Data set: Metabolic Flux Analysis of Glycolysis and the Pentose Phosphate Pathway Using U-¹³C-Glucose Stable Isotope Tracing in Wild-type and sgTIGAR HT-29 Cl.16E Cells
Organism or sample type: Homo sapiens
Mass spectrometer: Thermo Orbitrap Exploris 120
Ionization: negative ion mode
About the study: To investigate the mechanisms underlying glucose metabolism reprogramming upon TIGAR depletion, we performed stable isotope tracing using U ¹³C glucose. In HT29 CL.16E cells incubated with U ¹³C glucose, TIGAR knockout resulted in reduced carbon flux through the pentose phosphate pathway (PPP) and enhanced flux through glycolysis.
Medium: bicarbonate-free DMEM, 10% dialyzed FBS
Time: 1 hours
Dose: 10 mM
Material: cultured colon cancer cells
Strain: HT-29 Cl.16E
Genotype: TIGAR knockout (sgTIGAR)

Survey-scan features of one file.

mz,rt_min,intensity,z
173.057,3.98,6.6e5,-
116.973,3.98,3.9e5,-
201.026,3.99,1.3e6,-
162.940,4.00,2.9e5,-
143.991,4.00,3.7e5,-
172.958,4.01,2.5e5,-
146.966,4.01,5.6e5,-
116.929,4.01,3.6e5,-
112.986,4.01,3.7e5,-
149.045,4.01,2.5e5,-
154.947,4.02,3.7e5,-
188.010,4.02,2.9e5,-
118.051,4.02,6.3e5,-
228.028,4.03,6.7e5,1
116.929,4.03,4.1e5,-
75.009,4.04,1.5e6,-
105.019,4.04,4.1e5,-
231.002,4.04,1.2e6,-
118.051,4.04,7.6e5,-
112.986,4.04,4.2e5,-
203.983,4.04,2.4e5,-
182.057,4.05,2.3e5,-
131.048,4.05,1.9e5,-
131.035,4.05,1.9e5,-
149.046,4.05,1.5e6,-
139.043,4.05,1.2e6,-
190.007,4.05,3.0e5,-
271.091,4.05,2.8e5,1
71.014,4.05,2.7e5,-
304.044,4.05,2.2e5,-
365.094,4.05,2.1e5,-
84.045,4.05,2.0e5,-
463.071,4.05,1.8e5,-
89.024,4.06,1.8e6,-
288.070,4.06,9.4e5,1
92.034,4.06,5.3e5,-
112.040,4.06,2.1e5,-
188.010,4.06,7.6e5,-
117.019,4.06,6.2e5,-
112.052,4.06,3.9e5,-
77.015,4.06,1.9e5,-
167.021,4.06,5.2e5,-
134.047,4.06,2.8e5,-
173.093,4.06,2.0e5,-
130.087,4.08,5.7e5,-
143.991,4.08,2.4e5,-
79.957,4.09,2.5e5,-
220.007,4.10,1.4e6,1
300.039,4.10,3.8e5,-
293.049,4.10,3.0e5,-
293.022,4.10,3.0e5,-
283.102,4.10,2.3e5,-
277.048,4.10,6.6e5,1
149.046,4.10,5.1e5,-
206.010,4.10,4.8e5,-
224.959,4.10,3.8e5,-
298.000,4.10,2.6e5,-
282.027,4.11,1.6e6,-
87.045,4.11,4.8e5,-
181.966,4.11,3.0e5,-
125.006,4.11,2.9e5,-
77.015,4.11,2.1e5,-
139.043,4.11,1.5e6,-
194.906,4.11,1.9e5,-
130.087,4.11,6.4e5,-
580.971,4.11,5.8e5,-
92.034,4.11,5.6e5,-
596.945,4.11,4.7e5,-
743.942,4.11,2.4e5,-
603.000,4.11,1.9e5,-
558.989,4.12,6.1e5,-
126.012,4.12,6.0e5,-
124.004,4.12,5.0e5,-
217.952,4.12,4.8e5,-
727.968,4.12,2.2e5,-
136.892,4.12,5.8e5,-
293.033,4.12,5.3e5,-
278.057,4.12,3.5e5,-
574.963,4.12,2.8e5,-
283.066,4.12,1.8e5,-
279.053,4.13,1.1e6,1
499.051,4.13,9.2e5,1
521.033,4.13,8.1e5,-
537.007,4.13,6.6e5,-
433.975,4.13,5.1e5,1
411.993,4.13,4.6e5,-
749.080,4.13,3.0e5,-
624.066,4.13,2.7e5,-
193.082,4.13,2.6e5,-
809.019,4.13,2.1e5,-
135.895,4.13,2.0e5,-
72.993,4.13,1.9e5,-
143.952,4.13,1.9e5,-
787.036,4.13,1.9e5,-
139.043,4.13,1.7e6,-
374.037,4.13,5.9e5,-
630.121,4.13,4.3e5,-
133.014,4.13,3.9e5,-
505.106,4.13,3.6e5,-
771.063,4.13,3.0e5,-
380.091,4.13,2.5e5,-
383.100,4.13,2.4e5,-
191.020,4.13,2.4e5,-
755.136,4.13,2.3e5,-
205.922,4.13,2.3e5,-
138.040,4.13,2.0e5,-
117.019,4.14,1.0e6,-
396.019,4.14,6.1e5,-
652.103,4.14,2.7e5,-
646.048,4.14,2.6e5,-
253.145,4.14,2.3e5,-
543.015,4.14,5.2e5,-
116.929,4.14,4.8e5,-
527.088,4.14,2.2e5,-
299.088,4.14,1.8e5,-
230.078,4.14,1.8e5,-
418.001,4.15,1.2e6,-
564.997,4.15,9.1e5,-
125.005,4.15,5.3e5,-
272.003,4.15,4.2e5,-
587.026,4.15,3.1e5,-
440.029,4.15,2.8e5,-
81.953,4.15,2.7e5,-
711.994,4.15,2.6e5,-
106.981,4.15,2.4e5,-
364.092,4.15,1.6e6,-
125.007,4.15,1.1e6,-
424.055,4.15,9.0e5,-
173.053,4.15,6.3e5,-
220.007,4.15,5.8e5,-
430.110,4.15,5.5e5,-
170.043,4.15,4.5e5,-
239.077,4.15,3.5e5,-
112.923,4.15,3.3e5,-
210.981,4.15,3.2e5,-
347.075,4.15,3.1e5,-
181.966,4.15,3.0e5,-
724.105,4.15,2.6e5,-
72.009,4.15,1.8e5,-
235.037,4.15,1.7e6,-
232.090,4.15,1.6e6,-
112.052,4.15,1.3e6,-
215.040,4.15,1.3e6,-
161.045,4.15,3.5e5,-
119.017,4.15,3.2e5,-
188.021,4.15,2.7e5,-
294.068,4.16,1.7e6,-
255.056,4.16,1.5e6,-
403.000,4.16,8.1e5,-
485.003,4.16,1.0e6,-
99.006,4.16,4.0e5,-
305.014,4.17,1.8e6,-
610.988,4.17,1.5e6,-
447.035,4.17,8.3e5,-
692.991,4.17,7.9e5,-
772.997,4.18,1.8e6,-
364.979,4.18,1.2e6,-
118.970,4.18,1.8e6,-
701.023,4.18,1.8e6,-
198.976,4.18,1.4e6,-
127.001,4.18,1.3e6,-
1020.083,4.18,1.2e6,-
606.800,4.18,1.1e6,-
282.976,4.18,1.0e6,-
783.026,4.18,8.6e5,-
619.019,4.19,1.7e6,-
446.982,4.19,1.1e6,-
882.052,4.19,1.1e6,-
634.020,4.19,9.0e5,-
306.021,4.19,7.8e5,-
373.010,4.19,1.6e6,-
203.074,4.19,1.4e6,-
96.757,4.19,8.9e5,-
76.256,4.19,8.2e5,-
117.258,4.19,5.7e5,-
973.370,4.20,6.8e5,-
269.690,4.20,5.6e5,-
986.011,4.20,1.8e6,-
106.784,4.20,1.6e6,-
528.985,4.20,1.4e6,-
137.759,4.20,7.5e5,-
97.784,4.20,7.4e5,-
201.057,4.20,1.9e6,-
606.798,4.21,1.0e6,-
1003.553,4.21,1.3e6,-
932.528,4.21,1.1e6,-
390.034,4.22,1.1e6,-
891.025,4.22,1.9e6,-
291.007,4.22,1.6e6,-
973.529,4.23,1.5e6,-
855.000,4.23,1.2e6,-
740.003,4.23,1.2e6,-
716.063,4.23,1.1e6,-
387.013,4.23,1.9e6,-
455.014,4.23,1.4e6,-
552.021,4.23,9.4e5,-
305.008,4.24,1.1e6,-
88.672,4.24,9.1e5,-
633.062,4.25,1.2e6,-
606.809,4.25,9.9e5,-
